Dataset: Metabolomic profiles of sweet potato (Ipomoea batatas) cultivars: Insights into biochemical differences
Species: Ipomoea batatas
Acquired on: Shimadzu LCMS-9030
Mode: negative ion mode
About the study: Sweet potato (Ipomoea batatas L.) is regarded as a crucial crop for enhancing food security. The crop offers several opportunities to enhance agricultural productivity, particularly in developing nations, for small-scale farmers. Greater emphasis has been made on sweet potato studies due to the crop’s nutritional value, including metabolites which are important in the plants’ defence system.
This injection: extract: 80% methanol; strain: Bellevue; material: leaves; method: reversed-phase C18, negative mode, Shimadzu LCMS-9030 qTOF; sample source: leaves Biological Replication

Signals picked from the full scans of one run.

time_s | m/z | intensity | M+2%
89 | 376.074 | 3.0e3 | -
89 | 708.188 | 2.3e3 | -
89 | 179.035 | 1.1e3 | -
89 | 431.120 | 1.1e3 | -
89 | 437.041 | 1.4e3 | -
90 | 443.058 | 1.4e3 | -
90 | 452.061 | 9.6e2 | -
90 | 730.170 | 1.6e3 | -
90 | 353.588 | 9.3e2 | -
90 | 353.384 | 8.8e2 | -
90 | 452.007 | 1.0e3 | -
90 | 178.989 | 1.3e3 | -
90 | 751.148 | 8.2e2 | -
91 | 465.066 | 1.4e3 | -
91 | 178.993 | 1.8e3 | -
91 | 366.021 | 8.3e2 | -
92 | 353.176 | 9.2e2 | -
93 | 437.110 | 1.8e3 | -
94 | 865.201 | 9.9e2 | -
94 | 453.131 | 1.2e3 | -
95 | 365.001 | 2.7e3 | -
95 | 377.084 | 1.0e3 | -
96 | 374.037 | 1.0e3 | -
96 | 400.053 | 9.4e2 | -
98 | 365.018 | 2.9e3 | -
99 | 379.077 | 1.1e3 | -
99 | 447.115 | 2.8e3 | -
100 | 375.031 | 1.9e3 | -
100 | 285.062 | 1.3e3 | -
101 | 299.078 | 1.6e3 | -
101 | 153.019 | 1.1e3 | -
101 | 383.062 | 2.7e3 | -
101 | 337.057 | 1.1e3 | -
102 | 462.134 | 3.4e3 | -
104 | 219.051 | 1.6e3 | -
104 | 353.047 | 1.6e3 | -
104 | 631.153 | 1.2e3 | -
104 | 657.169 | 8.4e2 | -
104 | 507.136 | 1.7e3 | -
105 | 409.078 | 1.7e3 | -
105 | 316.076 | 1.8e3 | -
105 | 369.032 | 1.2e3 | -
105 | 628.161 | 1.0e3 | -
105 | 559.102 | 9.8e2 | -
105 | 287.056 | 8.8e2 | -
106 | 366.005 | 9.5e2 | -
106 | 515.138 | 1.2e3 | -
106 | 467.121 | 2.0e3 | -
106 | 430.059 | 9.3e2 | -
106 | 505.150 | 8.8e2 | -
107 | 627.158 | 2.6e3 | -
107 | 463.137 | 1.2e3 | -
107 | 137.024 | 1.4e3 | -
108 | 489.100 | 2.3e3 | -
108 | 790.216 | 1.2e3 | -
108 | 519.112 | 1.9e3 | -
109 | 514.121 | 1.7e3 | -
109 | 238.072 | 8.4e2 | -
109 | 789.211 | 2.5e3 | -
109 | 499.106 | 1.7e3 | -
110 | 524.127 | 1.1e3 | -
110 | 533.132 | 1.1e3 | -
110 | 443.120 | 2.3e3 | -
111 | 529.119 | 2.1e3 | -
111 | 565.116 | 8.4e2 | -
112 | 343.101 | 8.2e2 | -
112 | 498.113 | 1.5e3 | -
113 | 396.056 | 1.1e3 | -
114 | 173.045 | 1.7e3 | -
114 | 312.081 | 2.2e3 | -
115 | 515.139 | 2.1e3 | -
115 | 763.210 | 9.3e2 | -
115 | 488.106 | 1.8e3 | -
115 | 379.067 | 2.5e3 | -
117 | 565.120 | 8.2e2 | -
118 | 352.068 | 8.8e2 | -
119 | 498.132 | 9.6e2 | -
119 | 290.075 | 3.3e3 | -
120 | 344.100 | 9.3e2 | -
120 | 343.103 | 8.9e2 | -
120 | 327.046 | 1.1e3 | -
120 | 515.141 | 9.5e2 | -
120 | 357.059 | 2.0e3 | -
120 | 405.060 | 1.6e3 | -
121 | 325.049 | 2.8e3 | -
121 | 504.145 | 1.9e3 | -
121 | 335.078 | 1.1e3 | -
122 | 319.083 | 1.0e3 | -
124 | 339.130 | 1.2e3 | -
126 | 407.059 | 1.1e3 | -
127 | 329.088 | 3.2e3 | -
128 | 375.049 | 9.6e2 | -
129 | 330.092 | 8.6e2 | -
129 | 402.068 | 9.8e2 | -
130 | 340.076 | 2.0e3 | -
131 | 467.055 | 9.8e2 | -
131 | 177.019 | 1.6e3 | -
131 | 495.115 | 1.5e3 | -
131 | 421.075 | 9.5e2 | -
133 | 355.094 | 1.1e3 | -
133 | 375.070 | 2.3e3 | -
133 | 705.169 | 9.5e2 | -
134 | 727.195 | 2.1e3 | -
135 | 729.167 | 8.4e2 | -
135 | 438.073 | 1.3e3 | -
135 | 369.191 | 1.2e3 | -
138 | 285.044 | 1.8e3 | -
138 | 427.042 | 1.9e3 | -
138 | 739.176 | 1.1e3 | -
138 | 409.075 | 8.8e2 | -
139 | 468.001 | 8.2e2 | -
139 | 120.996 | 1.2e3 | -
139 | 467.054 | 9.3e2 | -
140 | 391.065 | 1.8e3 | -
140 | 403.162 | 8.9e2 | -
141 | 371.089 | 1.5e3 | -
141 | 459.053 | 9.5e2 | -
144 | 367.065 | 1.7e3 | -
144 | 137.024 | 1.4e3 | -
144 | 313.093 | 9.6e2 | -
145 | 399.040 | 1.0e3 | -
145 | 527.140 | 1.0e3 | -
147 | 153.019 | 1.0e3 | -
147 | 445.136 | 8.6e2 | -
147 | 329.088 | 1.2e3 | -
148 | 466.108 | 8.9e2 | -
148 | 465.105 | 2.7e3 | -
148 | 342.089 | 1.8e3 | -
149 | 365.065 | 1.1e3 | -
149 | 332.059 | 8.6e2 | -
151 | 175.061 | 3.0e3 | -
156 | 399.094 | 1.0e3 | -
158 | 418.108 | 1.2e3 | -
159 | 126.905 | 1.2e3 | -
160 | 863.185 | 1.4e3 | -
163 | 451.125 | 1.3e3 | -
165 | 344.107 | 1.8e3 | -
168 | 357.120 | 1.6e3 | -
168 | 353.146 | 1.1e3 | -
168 | 566.138 | 2.0e3 | -
168 | 411.091 | 1.8e3 | -
169 | 503.291 | 1.5e3 | -
169 | 505.147 | 2.6e3 | -
169 | 561.100 | 8.9e2 | -
170 | 571.129 | 2.1e3 | -
170 | 384.102 | 1.5e3 | -
170 | 799.195 | 9.2e2 | -
170 | 525.123 | 2.4e3 | -
171 | 409.075 | 2.4e3 | -
171 | 342.092 | 2.7e3 | -
171 | 601.112 | 1.1e3 | -
171 | 515.141 | 1.5e3 | -
171 | 484.104 | 9.6e2 | -
172 | 486.134 | 1.1e3 | -
174 | 443.058 | 1.7e3 | -
174 | 353.200 | 1.6e3 | -
174 | 879.221 | 1.1e3 | -
174 | 413.045 | 9.6e2 | -
175 | 422.079 | 2.6e3 | -
175 | 411.047 | 2.5e3 | -
175 | 586.042 | 1.0e3 | -
175 | 697.196 | 1.1e3 | -
176 | 353.482 | 1.3e3 | -
176 | 708.357 | 2.1e3 | -
176 | 473.040 | 1.6e3 | -
176 | 437.043 | 1.2e3 | -
176 | 353.510 | 9.6e2 | -
176 | 353.306 | 1.0e3 | -
177 | 353.802 | 1.2e3 | -
177 | 717.167 | 1.5e3 | -
177 | 389.065 | 1.2e3 | -
177 | 708.398 | 1.1e3 | -
177 | 709.118 | 8.3e2 | -
177 | 707.862 | 1.1e3 | -
177 | 709.024 | 1.0e3 | -
177 | 709.336 | 1.0e3 | -
178 | 353.649 | 1.6e3 | -
178 | 707.775 | 1.2e3 | -
178 | 708.961 | 1.5e3 | -
178 | 708.046 | 9.7e2 | -
178 | 369.029 | 1.5e3 | -
178 | 391.045 | 9.5e2 | -
179 | 707.945 | 1.0e3 | -
179 | 707.548 | 1.0e3 | -
179 | 709.074 | 8.4e2 | -
179 | 706.177 | 8.9e2 | -
179 | 533.130 | 8.4e2 | -
179 | 707.487 | 1.7e3 | -
179 | 707.883 | 1.1e3 | -
179 | 707.666 | 1.0e3 | -
179 | 707.457 | 2.4e3 | -
179 | 191.137 | 1.9e3 | -
179 | 708.018 | 1.1e3 | -
179 | 407.008 | 1.0e3 | -
179 | 709.303 | 9.1e2 | -
180 | 353.011 | 2.7e3 | -
180 | 715.171 | 8.7e2 | -
181 | 353.637 | 1.3e3 | -
181 | 707.579 | 9.2e2 | -
181 | 707.441 | 8.3e2 | -
